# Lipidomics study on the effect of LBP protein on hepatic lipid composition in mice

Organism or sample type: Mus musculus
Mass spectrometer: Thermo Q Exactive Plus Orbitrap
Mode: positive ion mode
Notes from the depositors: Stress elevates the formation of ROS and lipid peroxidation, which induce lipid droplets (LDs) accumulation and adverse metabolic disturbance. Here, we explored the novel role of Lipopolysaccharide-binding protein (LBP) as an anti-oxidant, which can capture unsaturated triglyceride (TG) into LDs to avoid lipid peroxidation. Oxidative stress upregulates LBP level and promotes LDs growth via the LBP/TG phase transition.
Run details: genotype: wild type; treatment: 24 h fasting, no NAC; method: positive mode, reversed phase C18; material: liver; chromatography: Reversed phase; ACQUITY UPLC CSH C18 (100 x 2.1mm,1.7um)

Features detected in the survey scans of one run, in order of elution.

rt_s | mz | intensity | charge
518 | 782.9529 | 4.3e6 | 2
518 | 932.6193 | 2.2e6 | -
518 | 226.1443 | 2.0e6 | -
519 | 301.2232 | 7.8e6 | -
520 | 782.4340 | 4.6e6 | -
520 | 865.6417 | 2.5e6 | -
521 | 604.4932 | 5.8e6 | 1
522 | 1570.0800 | 1.7e6 | -
522 | 756.5530 | 3.1e6 | -
523 | 630.5087 | 1.3e7 | 1
523 | 301.2203 | 3.1e6 | -
523 | 786.5025 | 2.9e6 | -
524 | 202.1485 | 7.2e6 | 2
524 | 202.3992 | 3.2e6 | -
524 | 740.5203 | 2.4e6 | -
524 | 748.5281 | 2.1e6 | -
524 | 1615.1490 | 1.7e6 | -
525 | 202.1424 | 1.2e7 | 2
525 | 680.5243 | 1.1e7 | -
525 | 872.5632 | 9.1e6 | 1
525 | 749.5320 | 8.1e6 | -
525 | 202.3932 | 5.7e6 | -
526 | 540.5339 | 1.3e7 | 1
526 | 767.5633 | 8.8e6 | -
526 | 649.5181 | 8.4e6 | -
526 | 836.6051 | 2.5e6 | -
527 | 1568.1497 | 1.2e7 | -
527 | 880.5898 | 7.2e6 | -
527 | 603.5334 | 4.6e6 | -
528 | 863.5637 | 3.4e6 | -
531 | 758.1903 | 6.8e6 | 2
531 | 379.0263 | 4.4e6 | 2
531 | 758.9652 | 4.2e6 | -
531 | 379.2776 | 3.5e6 | -
531 | 379.2913 | 2.2e6 | -
531 | 898.5789 | 2.0e6 | -
532 | 759.9583 | 3.4e6 | -
532 | 379.0404 | 2.3e6 | -
533 | 705.5883 | 1.1e7 | 1
533 | 700.5708 | 7.5e6 | 1
534 | 680.5232 | 1.2e7 | 1
534 | 816.5482 | 8.3e6 | -
534 | 1578.1431 | 8.2e6 | 1
534 | 605.3152 | 4.0e6 | -
535 | 836.5417 | 1.0e7 | -
535 | 848.5623 | 4.1e6 | -
536 | 784.6683 | 7.2e6 | -
536 | 690.5054 | 3.4e6 | -
537 | 1530.0479 | 5.4e6 | 1
537 | 754.5388 | 2.1e6 | -
538 | 1504.0341 | 5.0e6 | 1
538 | 846.5992 | 3.0e6 | -
539 | 762.5027 | 4.0e6 | -
539 | 841.6418 | 3.4e6 | -
541 | 874.5781 | 2.5e6 | -
542 | 837.5452 | 4.3e6 | -
543 | 603.5343 | 1.0e7 | 1
543 | 744.5548 | 6.6e6 | -
543 | 778.5365 | 4.9e6 | -
543 | 580.4927 | 2.6e6 | -
543 | 706.5400 | 2.4e6 | -
543 | 1572.0956 | 2.1e6 | -
544 | 629.5500 | 7.9e6 | 1
544 | 889.5765 | 3.7e6 | 1
544 | 788.5147 | 3.6e6 | 1
544 | 867.6576 | 2.3e6 | -
544 | 1579.0737 | 2.0e6 | -
545 | 906.6042 | 1.2e7 | 1
545 | 1574.1131 | 1.1e7 | 1
545 | 202.1426 | 4.7e6 | -
545 | 1618.1700 | 2.4e6 | 1
545 | 202.3936 | 2.3e6 | -
545 | 830.5662 | 1.9e6 | -
545 | 202.3990 | 1.6e6 | -
546 | 874.7832 | 3.8e6 | -
546 | 1590.1448 | 3.2e6 | 1
546 | 703.5743 | 3.0e6 | 1
546 | 1556.0656 | 3.0e6 | 1
546 | 202.1484 | 2.7e6 | -
546 | 201.6392 | 1.1e6 | -
547 | 1592.1596 | 1.1e7 | 1
548 | 301.2272 | 7.1e6 | -
548 | 752.6062 | 3.1e6 | -
548 | 861.6178 | 1.3e6 | -
549 | 1474.0818 | 6.3e6 | 1
549 | 1456.0352 | 6.1e6 | 1
549 | 337.2729 | 4.3e6 | -
549 | 589.4816 | 3.9e6 | -
549 | 590.4853 | 2.6e6 | -
549 | 1515.0570 | 1.9e6 | -
550 | 1464.0379 | 1.1e7 | 1
550 | 682.5402 | 6.4e6 | -
550 | 918.6053 | 4.2e6 | -
550 | 738.5039 | 4.0e6 | 1
550 | 770.5675 | 3.8e6 | -
550 | 817.6409 | 2.0e6 | 1
551 | 531.5468 | 8.0e6 | 1
551 | 513.5364 | 4.3e6 | 1
552 | 1494.0508 | 5.4e6 | 1
552 | 1512.0985 | 5.1e6 | 1
552 | 844.6197 | 1.6e6 | -
552 | 1588.1289 | 8.1e5 | -
553 | 1580.1628 | 3.8e6 | 1
553 | 1562.1128 | 3.6e6 | 1
553 | 1554.1474 | 3.0e6 | 1
553 | 1536.0990 | 1.4e6 | -
553 | 1428.8590 | 1.2e6 | -
553 | 202.6519 | 1.1e6 | -
553 | 1546.0778 | 9.7e5 | -
553 | 335.2571 | 7.6e5 | -
554 | 1509.0697 | 5.5e6 | 1
554 | 506.4925 | 5.0e6 | 1
554 | 1520.0651 | 3.8e6 | 1
554 | 818.5649 | 3.6e6 | 1
554 | 856.5687 | 2.0e6 | -
554 | 788.5449 | 1.5e6 | -
554 | 1490.0569 | 1.5e6 | 1
554 | 613.4826 | 1.5e6 | -
555 | 1458.0498 | 1.1e7 | 1
555 | 524.5030 | 9.6e6 | 1
555 | 601.5189 | 9.2e6 | 1
555 | 804.5517 | 6.9e6 | 1
555 | 1538.1111 | 4.0e6 | 1
555 | 1528.1252 | 2.0e6 | -
555 | 898.7830 | 1.5e6 | -
557 | 876.7975 | 1.8e6 | 1
557 | 1553.1388 | 1.7e6 | -
557 | 872.7680 | 1.7e6 | -
557 | 1554.0575 | 1.2e6 | 1
557 | 663.4530 | 8.9e5 | -
557 | 201.6437 | 8.2e5 | -
558 | 689.5138 | 4.0e6 | 1
558 | 361.2728 | 2.5e6 | -
558 | 385.2727 | 2.2e6 | -
558 | 843.6569 | 1.4e6 | -
558 | 652.5505 | 9.5e5 | -
558 | 882.5848 | 7.3e5 | -
559 | 711.4952 | 1.0e7 | 1
559 | 807.6342 | 9.9e6 | 1
559 | 718.5726 | 4.4e6 | 1
559 | 727.4690 | 3.8e6 | -
559 | 856.5789 | 2.4e6 | -
559 | 611.4641 | 9.9e5 | -
559 | 886.5811 | 8.5e5 | -
560 | 756.5525 | 5.0e6 | 1
560 | 781.5510 | 4.2e6 | -
560 | 814.5496 | 3.9e6 | -
560 | 790.5715 | 3.5e6 | 1
560 | 838.5542 | 2.9e6 | 1
560 | 828.5491 | 1.5e6 | -
560 | 480.3072 | 1.5e6 | -
560 | 1530.0506 | 1.2e6 | 1
561 | 742.5714 | 5.7e6 | 1
561 | 387.2881 | 1.2e6 | -
561 | 902.8136 | 1.0e6 | -
561 | 831.5699 | 8.9e5 | -
561 | 540.5348 | 6.1e5 | -
562 | 750.5415 | 1.1e7 | 1
562 | 660.5561 | 8.4e6 | 1
562 | 661.4795 | 6.2e6 | 1
562 | 653.4534 | 5.2e6 | 1
562 | 886.6296 | 4.6e6 | 1
562 | 737.5103 | 4.1e6 | -
562 | 755.5403 | 3.4e6 | -
562 | 311.2571 | 2.9e6 | -
562 | 1480.8864 | 1.8e6 | 1
562 | 339.2884 | 9.5e5 | -
562 | 1535.0954 | 7.2e5 | -
563 | 337.2727 | 8.7e6 | 1
563 | 335.2570 | 8.6e6 | 1
563 | 597.4869 | 5.6e6 | 1
563 | 788.5158 | 2.1e6 | -
563 | 536.5025 | 1.7e6 | -
563 | 628.5384 | 1.2e6 | -
563 | 644.5232 | 1.1e6 | -
564 | 1538.1122 | 4.9e6 | 1
564 | 932.6205 | 4.4e6 | -
564 | 1532.0628 | 4.3e6 | 1
564 | 625.5187 | 3.6e6 | -
564 | 655.5667 | 2.0e6 | -
564 | 815.5569 | 1.5e6 | -
564 | 650.5349 | 1.5e6 | -
564 | 1579.1646 | 1.2e6 | -
565 | 906.6032 | 8.7e6 | 1
565 | 820.6205 | 6.2e6 | -
565 | 547.3984 | 4.4e6 | 1
565 | 889.5777 | 2.2e6 | -
566 | 1606.1761 | 1.3e7 | 1
566 | 799.6032 | 5.3e6 | 1
566 | 629.5506 | 5.2e6 | -
566 | 1618.1730 | 4.5e6 | 1
566 | 1628.1955 | 2.9e6 | -
566 | 1641.1633 | 1.6e6 | 1
567 | 1644.1902 | 1.2e7 | 1
567 | 1576.1272 | 6.9e6 | 1
567 | 1592.1577 | 4.6e6 | 1
567 | 835.0288 | 4.2e6 | 1
567 | 834.1450 | 3.6e6 | -
567 | 954.6034 | 3.6e6 | 1
567 | 1599.1176 | 1.8e6 | -
567 | 202.6469 | 1.5e6 | -
567 | 417.0434 | 1.3e6 | -
568 | 208.9036 | 1.3e7 | -
568 | 301.2233 | 4.1e6 | -
570 | 1626.1403 | 2.7e6 | 1
571 | 670.5398 | 6.2e6 | 1
571 | 335.2570 | 4.0e6 | -
571 | 833.5859 | 2.3e6 | -
571 | 660.5567 | 2.3e6 | -
571 | 583.5074 | 2.2e6 | -
572 | 1588.1278 | 6.2e6 | 1
572 | 637.4792 | 4.7e6 | -
572 | 1584.1322 | 3.2e6 | 1
572 | 872.5556 | 2.2e6 | -
573 | 703.4697 | 5.4e6 | 1
573 | 644.5252 | 3.7e6 | -
573 | 647.5038 | 3.5e6 | -
573 | 311.2361 | 2.7e6 | -
573 | 792.5886 | 1.7e6 | -
574 | 780.5530 | 1.1e7 | 1
574 | 385.2728 | 6.9e6 | -
574 | 863.6300 | 1.9e6 | -
575 | 770.6050 | 6.9e6 | 1
575 | 1488.0955 | 3.8e6 | 1
575 | 838.5613 | 1.5e6 | -
575 | 874.7834 | 1.5e6 | -
577 | 1544.1569 | 5.2e6 | 1
577 | 1484.1006 | 5.1e6 | 1
577 | 1458.0834 | 4.6e6 | -
577 | 1493.1304 | 3.0e6 | -
577 | 772.5223 | 2.9e6 | -
577 | 1526.1115 | 2.1e6 | -
577 | 837.5473 | 1.5e6 | -
578 | 1465.1661 | 7.0e6 | 1
578 | 1516.1273 | 2.2e6 | 1
578 | 753.5859 | 1.9e6 | -
579 | 606.5094 | 8.3e6 | 1
579 | 776.5567 | 6.2e6 | 1
580 | 620.5245 | 5.8e6 | -
580 | 1518.1428 | 3.9e6 | 1
580 | 836.5384 | 3.4e6 | -
580 | 757.6208 | 2.9e6 | -
580 | 339.2882 | 1.7e6 | -
581 | 1594.1749 | 7.7e6 | 1
582 | 708.5555 | 1.3e7 | 1
582 | 798.5995 | 1.2e7 | 1
582 | 1543.1441 | 2.9e6 | -
582 | 761.9744 | 2.8e6 | -
582 | 1581.1637 | 1.4e6 | -
583 | 732.5561 | 6.3e6 | 1
583 | 760.2087 | 5.6e6 | 2
583 | 700.5271 | 3.3e6 | -
583 | 861.7055 | 2.2e6 | -
583 | 380.0352 | 2.1e6 | -
584 | 730.5380 | 7.3e6 | -
588 | 202.9033 | 9.2e6 | -
588 | 757.6199 | 3.1e6 | -
589 | 301.2243 | 5.3e6 | -
589 | 930.6039 | 2.9e6 | -
590 | 1646.2065 | 5.3e6 | 1
591 | 818.5669 | 1.4e7 | 1
591 | 814.5337 | 3.9e6 | -
591 | 1628.1590 | 3.8e6 | 1
591 | 893.6729 | 3.5e6 | -
592 | 708.5559 | 1.3e7 | 1
592 | 783.6368 | 6.9e6 | 1
592 | 644.5244 | 2.4e6 | -
592 | 770.6029 | 1.4e6 | -
593 | 1693.1446 | 4.4e6 | -
593 | 742.5365 | 2.3e6 | -
594 | 832.5815 | 1.2e7 | 1
594 | 766.5350 | 3.0e6 | -
594 | 560.5003 | 2.1e6 | -
594 | 796.6178 | 1.5e6 | -
595 | 663.4949 | 1.0e7 | -
595 | 361.2728 | 4.1e6 | -
595 | 623.5031 | 3.0e6 | -
595 | 815.5366 | 2.5e6 | -
595 | 813.5444 | 1.6e6 | -
596 | 818.6043 | 1.2e7 | -
596 | 809.6521 | 6.4e6 | -
596 | 738.5435 | 2.1e6 | -
597 | 1546.1759 | 1.1e7 | 1
597 | 750.5416 | 6.3e6 | 1
597 | 815.6248 | 1.3e6 | -
598 | 301.2298 | 5.2e6 | -
598 | 692.5219 | 4.6e6 | -
598 | 887.7195 | 1.9e6 | -
599 | 667.5302 | 4.4e6 | 1
599 | 393.0430 | 2.3e6 | -
599 | 393.2940 | 1.9e6 | -
601 | 1449.0446 | 3.2e6 | -
602 | 726.5438 | 4.5e6 | -
602 | 797.5868 | 4.2e6 | -
603 | 750.5580 | 1.1e7 | 1
603 | 708.5113 | 8.9e6 | 1
603 | 1504.1293 | 8.6e6 | 1
603 | 564.5340 | 3.8e6 | -
603 | 1544.1603 | 1.9e6 | 1
603 | 736.5415 | 1.6e6 | -
604 | 812.5404 | 4.0e6 | 1
604 | 591.4976 | 4.0e6 | 1
604 | 776.5595 | 3.3e6 | -
604 | 824.5553 | 2.9e6 | -
604 | 577.5181 | 2.9e6 | -
604 | 756.5530 | 2.0e6 | -
605 | 809.6506 | 8.3e6 | 1
605 | 876.5937 | 7.0e6 | -
605 | 573.4860 | 5.6e6 | 1
605 | 728.6025 | 4.8e6 | -
605 | 311.2571 | 3.7e6 | -
605 | 709.5585 | 2.8e6 | -
606 | 733.6212 | 1.0e7 | 1
606 | 1486.0827 | 9.3e6 | 1
606 | 738.5428 | 4.5e6 | 1
606 | 836.5429 | 1.5e6 | -
607 | 790.5331 | 9.3e6 | 1
607 | 1560.0949 | 5.0e6 | 1
607 | 1528.1277 | 3.2e6 | 1
608 | 869.6721 | 4.6e6 | 1
608 | 855.6583 | 1.7e6 | -
608 | 384.0335 | 1.1e6 | -
609 | 735.5736 | 1.2e7 | -
609 | 384.0190 | 2.9e6 | 2
609 | 384.2697 | 2.6e6 | -
609 | 768.1509 | 2.0e6 | -
609 | 769.9421 | 1.8e6 | -
610 | 820.6192 | 1.0e7 | 1
610 | 796.6197 | 7.5e6 | 1
611 | 768.4463 | 4.7e6 | -
611 | 768.6832 | 3.1e6 | -
611 | 863.6336 | 1.9e6 | -
611 | 1551.1172 | 1.1e6 | -
612 | 1385.0578 | 2.6e6 | -
612 | 634.2383 | 2.1e6 | -
613 | 718.5742 | 1.2e7 | 1
613 | 662.5716 | 9.1e6 | 1
613 | 655.4690 | 8.8e6 | 1
613 | 824.6140 | 8.6e6 | -
613 | 1256.0012 | 3.6e6 | 1
613 | 301.2316 | 3.1e6 | -
613 | 263.2364 | 2.9e6 | -
613 | 791.6130 | 2.8e6 | -
614 | 822.6350 | 8.9e6 | 1
614 | 301.2260 | 6.5e6 | -
614 | 682.5399 | 5.4e6 | 1
614 | 1482.9033 | 5.4e6 | 1
614 | 772.5806 | 4.3e6 | 1
614 | 862.6311 | 3.9e6 | -
614 | 591.4987 | 3.9e6 | -
614 | 209.1562 | 1.6e6 | -
615 | 1604.1590 | 3.1e6 | 1
615 | 646.5400 | 2.8e6 | -
616 | 1580.1609 | 1.3e7 | 1
616 | 1456.8873 | 9.4e6 | 1
616 | 1473.9111 | 3.1e6 | 1
618 | 203.1504 | 7.6e6 | 2
618 | 203.1565 | 4.4e6 | -
618 | 203.4013 | 4.1e6 | -
618 | 203.4072 | 2.6e6 | -
618 | 1624.2217 | 2.6e6 | 1
618 | 335.2571 | 3.8e6 | -
618 | 715.5268 | 1.8e6 | -
618 | 693.5442 | 1.5e6 | -
618 | 573.4864 | 1.0e6 | -
619 | 1556.1582 | 7.3e6 | 1
619 | 1526.1128 | 1.2e6 | -
620 | 1520.1000 | 6.6e6 | 1
620 | 767.5380 | 3.9e6 | -
620 | 845.6726 | 2.7e6 | 1
620 | 802.5746 | 1.8e6 | -
620 | 1544.1025 | 1.5e6 | 1
620 | 1518.1450 | 1.4e6 | 1
620 | 269.2104 | 7.6e5 | -
621 | 1496.1000 | 6.0e6 | 1
621 | 594.5814 | 4.8e6 | 1
621 | 301.2223 | 2.3e6 | -
621 | 1530.1421 | 2.0e6 | 1
621 | 387.2886 | 1.4e6 | -
622 | 797.6528 | 1.1e7 | 1
622 | 839.6308 | 9.4e6 | 1
622 | 1550.1123 | 2.5e6 | 1
622 | 592.5008 | 1.4e6 | -
622 | 206.1509 | 1.2e6 | -
624 | 766.5352 | 6.9e6 | -
624 | 613.4803 | 4.4e6 | -
624 | 850.6300 | 3.3e6 | 1
624 | 846.5975 | 2.4e6 | -
624 | 829.6771 | 2.1e6 | -
624 | 765.5756 | 1.4e6 | -
625 | 632.5252 | 2.8e6 | 1
625 | 750.5557 | 1.7e6 | -
625 | 731.6045 | 1.1e6 | -
625 | 658.2402 | 1.0e6 | -
625 | 863.6346 | 1.0e6 | -
626 | 679.4695 | 1.2e7 | 1
626 | 672.5559 | 3.5e6 | 1
626 | 584.5601 | 1.7e6 | -
626 | 658.8528 | 1.2e6 | -
626 | 1280.0004 | 1.1e6 | -
